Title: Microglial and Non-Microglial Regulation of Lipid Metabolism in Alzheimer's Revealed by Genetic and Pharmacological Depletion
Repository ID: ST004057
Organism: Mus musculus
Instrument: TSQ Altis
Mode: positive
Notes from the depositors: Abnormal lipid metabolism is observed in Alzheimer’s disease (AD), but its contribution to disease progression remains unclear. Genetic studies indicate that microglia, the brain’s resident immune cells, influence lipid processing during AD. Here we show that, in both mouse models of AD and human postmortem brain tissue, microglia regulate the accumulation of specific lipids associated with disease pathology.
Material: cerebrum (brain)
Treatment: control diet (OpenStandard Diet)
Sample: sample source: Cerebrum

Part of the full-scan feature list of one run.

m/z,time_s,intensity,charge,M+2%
782.6,304,1.2e6,1,-
692.5,304,7.7e5,-,-
847.6,304,4.4e5,-,-
710.8,304,3.5e5,1,-
827.8,304,2.9e5,-,-
854.8,304,2.6e5,-,-
703.6,304,2.4e5,-,-
621.4,304,2.4e5,-,-
657.5,304,2.4e5,-,-
858.7,304,2.3e5,-,-
871.7,304,2.3e5,1,-
944.2,304,2.3e5,-,-
884.7,304,2.3e5,-,-
901.9,304,2.2e5,-,-
719.9,304,2.1e5,-,-
886.6,304,2.1e5,-,-
876.6,304,2.0e5,1,-
939.6,304,1.9e5,1,-
884.0,304,1.9e5,-,-
670.3,304,1.8e5,-,-
972.8,304,1.7e5,1,-
989.7,304,1.6e5,1,-
613.0,304,1.6e5,-,-
981.5,304,1.5e5,-,-
861.5,304,1.5e5,-,-
949.7,304,1.5e5,-,-
727.3,304,1.5e5,1,-
959.9,304,1.5e5,-,-
907.3,304,1.4e5,1,-
923.4,304,1.4e5,-,-
992.6,304,1.4e5,-,-
873.2,304,1.4e5,-,-
642.4,304,1.4e5,-,-
977.8,304,1.3e5,-,-
838.6,305,7.9e5,-,-
835.7,305,7.3e5,1,-
787.6,305,5.1e5,-,-
722.5,305,4.9e5,-,-
777.6,305,4.8e5,-,-
776.6,305,4.8e5,-,-
837.6,305,4.5e5,-,-
826.7,305,2.7e5,-,-
823.6,305,2.5e5,-,-
883.7,305,2.4e5,-,-
609.4,305,2.0e5,-,-
704.5,305,2.0e5,-,-
651.4,305,1.8e5,-,-
868.3,305,1.8e5,-,-
676.7,305,1.8e5,-,-
924.5,305,1.7e5,-,-
964.0,305,1.6e5,-,-
995.1,305,1.5e5,-,-
941.1,305,1.3e5,-,-
622.9,305,1.3e5,-,-
762.6,305,9.5e5,1,-
764.6,305,8.7e5,-,-
761.6,305,6.1e5,-,-
695.5,305,5.2e5,-,-
757.6,305,4.9e5,-,-
797.6,305,4.3e5,-,-
659.5,305,4.1e5,-,-
645.5,305,3.9e5,-,-
717.6,305,3.3e5,-,-
729.2,305,2.3e5,-,-
889.5,305,2.1e5,-,-
941.7,305,2.0e5,-,-
892.6,305,1.8e5,-,-
983.8,305,1.7e5,1,-
925.6,305,1.6e5,-,-
685.0,305,1.6e5,-,-
952.8,305,1.6e5,1,-
626.1,305,1.6e5,-,-
895.0,305,1.5e5,-,-
607.4,305,1.5e5,-,-
863.3,305,1.4e5,-,-
991.2,305,1.4e5,1,-
958.8,305,1.3e5,-,-
753.6,306,7.3e5,-,-
630.5,306,7.2e5,-,-
811.6,306,4.7e5,-,-
915.8,306,2.8e5,-,-
961.7,306,2.6e5,-,-
627.5,306,2.4e5,-,-
647.1,306,2.4e5,-,-
859.6,306,2.2e5,-,-
721.5,306,2.2e5,-,-
706.5,306,2.0e5,-,-
864.4,306,2.0e5,-,-
929.7,306,1.9e5,1,-
875.6,306,1.8e5,-,-
678.6,306,1.6e5,-,-
921.0,306,1.6e5,1,-
968.0,306,1.5e5,-,-
907.7,306,1.5e5,-,-
880.3,306,1.4e5,-,-
971.0,306,1.4e5,-,-
631.5,307,1.8e6,1,22
832.6,307,1.2e6,1,-
806.6,307,6.7e5,-,-
831.6,307,5.8e5,-,-
674.3,307,4.9e5,-,-
805.6,307,4.7e5,-,-
749.5,307,3.6e5,-,-
653.5,307,3.5e5,-,-
731.5,307,3.1e5,-,-
711.7,307,3.0e5,-,-
825.6,307,2.3e5,-,-
700.5,307,2.2e5,-,-
667.3,307,2.2e5,-,-
644.5,307,2.1e5,-,-
902.7,307,2.0e5,-,-
888.6,307,2.0e5,-,-
882.5,307,1.9e5,-,-
639.0,307,1.9e5,-,-
928.9,307,1.8e5,-,-
665.4,307,1.8e5,-,-
622.4,307,1.6e5,-,-
664.4,307,1.6e5,-,-
924.8,307,1.6e5,-,-
606.4,307,1.5e5,-,-
894.7,307,1.5e5,-,-
964.9,307,1.4e5,-,-
946.9,307,1.3e5,-,-
649.8,307,1.3e5,-,-
774.6,308,1.0e6,-,-
760.6,308,8.4e5,-,-
641.4,308,6.3e5,1,-
747.1,308,6.0e5,-,-
804.6,308,5.4e5,-,-
615.5,308,4.5e5,-,-
601.5,308,4.3e5,-,-
683.4,308,2.7e5,-,-
646.5,308,2.5e5,-,-
965.9,308,2.4e5,1,-
640.7,308,2.4e5,-,-
895.7,308,2.3e5,-,-
705.5,308,2.2e5,-,-
861.7,308,2.1e5,-,-
969.7,308,2.1e5,1,-
873.7,308,2.1e5,-,-
628.5,308,1.9e5,-,-
720.4,308,1.9e5,-,-
931.7,308,1.9e5,-,-
620.4,308,1.8e5,-,-
879.7,308,1.7e5,-,-
918.0,308,1.7e5,-,-
919.0,308,1.7e5,-,-
987.2,308,1.6e5,-,-
921.6,308,1.6e5,1,-
935.7,308,1.6e5,-,-
672.3,308,1.5e5,-,-
911.3,308,1.5e5,-,-
751.6,309,7.8e5,1,-
778.3,309,4.7e5,-,-
687.7,309,3.7e5,-,-
967.5,309,3.7e5,1,-
854.6,309,3.4e5,-,-
730.6,309,3.1e5,-,-
809.6,309,3.0e5,-,-
844.6,309,2.8e5,-,-
701.5,309,2.4e5,1,-
912.8,309,2.2e5,-,-
903.7,309,2.2e5,1,-
846.9,309,2.2e5,-,-
966.7,309,2.1e5,-,-
919.5,309,1.9e5,-,-
905.7,309,1.9e5,-,-
686.6,309,1.8e5,-,-
662.5,309,1.7e5,-,-
923.8,309,1.6e5,-,-
985.6,309,1.4e5,-,-
933.6,309,1.4e5,-,-
964.4,309,1.4e5,-,-
780.6,309,1.3e6,-,-
779.6,309,7.8e5,-,-
791.6,309,7.7e5,-,-
772.6,309,5.1e5,-,-
885.8,309,4.7e5,-,-
747.8,309,3.5e5,-,-
744.7,309,3.0e5,-,-
914.9,309,2.6e5,-,-
826.5,309,2.4e5,-,-
713.8,309,2.2e5,-,-
675.8,309,2.2e5,-,-
726.5,309,2.1e5,-,-
877.7,309,1.9e5,-,-
728.6,309,1.8e5,-,-
971.9,309,1.7e5,-,-
998.3,309,1.4e5,-,-
623.4,310,5.1e5,-,-
755.6,310,4.3e5,-,-
743.6,310,3.9e5,-,-
624.5,310,3.6e5,-,-
830.6,310,3.4e5,-,-
980.6,310,3.0e5,1,-
602.5,310,2.8e5,-,-
749.9,310,2.7e5,-,-
674.8,310,2.6e5,-,-
979.8,310,2.5e5,-,-
604.5,310,2.5e5,-,-
732.6,310,2.4e5,-,-
712.6,310,2.4e5,-,-
869.7,310,2.3e5,-,-
853.6,310,2.3e5,-,-
671.5,310,2.2e5,-,-
863.7,310,2.1e5,-,-
865.6,310,1.8e5,-,-
608.9,310,1.7e5,-,-
945.7,310,1.7e5,-,-
874.2,310,1.6e5,-,-
949.4,310,1.6e5,1,-
963.0,310,1.5e5,-,-
894.2,310,1.5e5,-,-
993.8,310,1.5e5,-,-
663.6,310,1.5e5,-,-
977.5,310,1.3e5,-,-
715.5,311,7.9e5,-,-
723.6,311,7.7e5,-,-
758.6,311,5.6e5,-,-
748.6,311,4.3e5,-,-
897.7,311,3.3e5,-,-
714.8,311,3.3e5,-,-
860.6,311,2.8e5,-,-
711.5,311,2.4e5,-,-
845.6,311,2.3e5,-,-
942.7,311,2.3e5,1,-
956.6,311,1.7e5,-,-
932.8,311,1.7e5,-,-
998.9,311,1.6e5,-,-
991.8,311,1.5e5,-,-
926.0,311,1.5e5,-,-
638.6,311,1.5e5,-,-
960.8,311,1.4e5,-,-
978.8,311,1.4e5,-,-
679.4,312,9.2e5,-,-
820.6,312,4.7e5,-,-
745.6,312,3.6e5,-,-
900.5,312,3.6e5,1,-
673.4,312,3.5e5,-,-
677.6,312,2.9e5,-,-
600.4,312,2.8e5,-,-
616.5,312,2.5e5,-,-
712.5,312,2.2e5,-,-
649.5,312,1.9e5,-,-
880.7,312,1.8e5,-,-
984.3,312,1.6e5,-,-
891.7,312,1.6e5,-,-
620.6,312,1.4e5,-,-
781.2,313,6.0e5,-,-
747.5,313,4.2e5,-,-
733.5,313,3.3e5,-,-
670.4,313,2.5e5,-,-
685.5,313,2.3e5,-,-
957.9,313,1.7e5,-,-
906.6,313,1.6e5,-,-
993.3,313,1.5e5,-,-
666.5,313,1.4e5,-,-
697.5,313,5.6e5,1,-
997.8,313,3.4e5,-,-
683.5,313,3.1e5,1,-
699.6,313,3.0e5,-,-
657.8,313,2.6e5,-,-
718.6,313,2.1e5,-,-
652.6,313,1.8e5,-,-
882.9,313,1.6e5,-,-
996.9,313,1.6e5,-,-
648.1,313,1.5e5,-,-
905.2,313,1.4e5,1,-
640.0,313,1.4e5,-,-
656.5,313,1.4e5,-,-
983.3,313,1.4e5,-,-
937.3,313,1.4e5,-,-
982.3,313,1.3e5,-,-
773.6,314,9.2e5,-,-
696.5,314,7.2e5,-,-
687.5,314,4.3e5,-,-
673.2,314,4.1e5,-,-
643.5,314,2.9e5,-,-
887.7,314,2.8e5,-,-
663.4,314,2.4e5,-,-
857.5,314,2.3e5,-,-
890.7,314,1.7e5,-,-
975.3,314,1.4e5,-,-
693.5,315,4.9e5,-,-
611.5,315,2.7e5,-,-
635.4,315,2.4e5,-,-
703.1,315,2.3e5,-,-
881.7,315,1.8e5,-,-
705.7,315,1.8e5,-,-
702.0,315,1.6e5,-,-
635.9,315,1.4e5,-,-
989.7,315,1.4e5,-,-
950.7,315,1.4e5,-,-
880.3,315,1.3e5,-,-
725.5,316,7.8e5,1,-
724.5,316,7.6e5,-,-
818.7,316,7.2e5,-,-
855.6,316,3.1e5,-,-
898.3,316,2.2e5,-,-
948.9,316,1.8e5,-,-
947.4,316,1.7e5,1,-
853.1,316,1.5e5,-,-
990.9,316,1.5e5,-,-
771.6,317,5.0e5,-,-
886.8,317,3.5e5,-,-
645.7,317,3.2e5,-,-
688.6,317,3.0e5,-,-
707.5,317,2.7e5,-,-
709.5,317,2.5e5,-,-
687.0,317,2.1e5,-,-
942.1,317,2.0e5,-,-
610.7,317,1.8e5,-,-
964.9,317,1.6e5,-,-
979.3,317,1.5e5,-,-
839.6,317,6.8e5,-,-
708.5,317,3.1e5,-,-
605.5,317,2.6e5,-,-
729.6,317,2.5e5,-,-
896.5,317,2.5e5,-,-
993.1,317,1.8e5,-,-
641.6,317,1.7e5,-,-
626.4,317,1.5e5,-,-
994.6,317,1.4e5,-,-
929.3,317,1.4e5,-,-
669.4,318,4.9e5,-,-
849.6,318,4.7e5,-,-
937.8,318,4.3e5,1,-
827.6,318,3.1e5,-,-
936.9,318,2.0e5,-,-
893.5,318,1.9e5,-,-
907.4,318,1.6e5,-,-
634.9,318,1.3e5,-,-
823.6,319,3.1e5,-,-
708.0,319,1.7e5,-,-
962.0,319,1.3e5,-,-
944.8,320,7.8e5,1,-
943.9,320,5.1e5,-,-
637.2,320,2.2e5,-,-
956.8,320,1.6e5,-,-
617.9,320,1.6e5,-,-
720.6,320,1.5e5,-,-
978.4,320,1.5e5,-,-
615.8,320,1.4e5,-,-
909.6,320,1.4e5,-,-
999.4,320,1.3e5,-,-
754.5,321,7.6e5,-,-
870.7,321,2.4e5,-,-
825.9,321,1.9e5,-,-
911.7,321,1.8e5,-,-
929.9,321,1.8e5,-,-
874.5,321,1.7e5,-,-
910.8,321,1.4e5,-,-
735.4,321,1.2e6,1,-
913.8,321,4.1e5,-,-
618.9,321,1.8e5,-,-
627.1,321,1.7e5,-,-
986.2,321,1.6e5,-,-
828.2,321,1.4e5,-,-
873.4,321,1.3e5,-,-
685.6,322,2.1e5,-,-
704.6,322,2.0e5,-,-
896.2,322,1.8e5,-,-
992.3,322,1.5e5,-,-
665.1,322,1.5e5,-,-
917.8,322,1.4e5,-,-
793.6,323,1.2e6,-,-
687.3,323,2.5e5,-,-
637.6,323,2.0e5,-,-
997.4,323,1.6e5,-,-
904.1,323,1.5e5,-,-
966.7,323,1.4e5,-,-
715.6,324,1.1e6,1,-
714.7,324,5.0e5,-,-
601.3,324,3.9e5,-,-
713.6,324,2.9e5,-,-
623.4,324,2.4e5,-,-
731.8,324,2.3e5,1,-
714.1,324,1.7e5,-,-
989.4,324,1.5e5,-,-
662.3,324,1.4e5,-,-
841.7,325,1.5e6,1,-
998.1,325,1.7e5,-,-
892.1,325,1.5e5,-,-
691.0,325,1.5e5,-,-
743.6,325,1.1e6,1,-
777.7,325,5.0e5,1,-
657.4,325,2.8e5,-,-
933.9,325,1.6e5,1,-
879.0,325,1.6e5,-,-
976.6,325,1.6e5,-,-
994.9,325,1.5e5,-,-
877.6,325,1.5e5,-,-
701.0,325,1.5e5,-,-
957.5,325,1.4e5,-,-
737.6,326,9.2e5,-,-
617.5,326,3.4e5,1,-
654.5,326,2.2e5,-,-
672.7,326,2.1e5,-,-
634.5,326,1.9e5,-,-
995.8,326,1.6e5,-,-
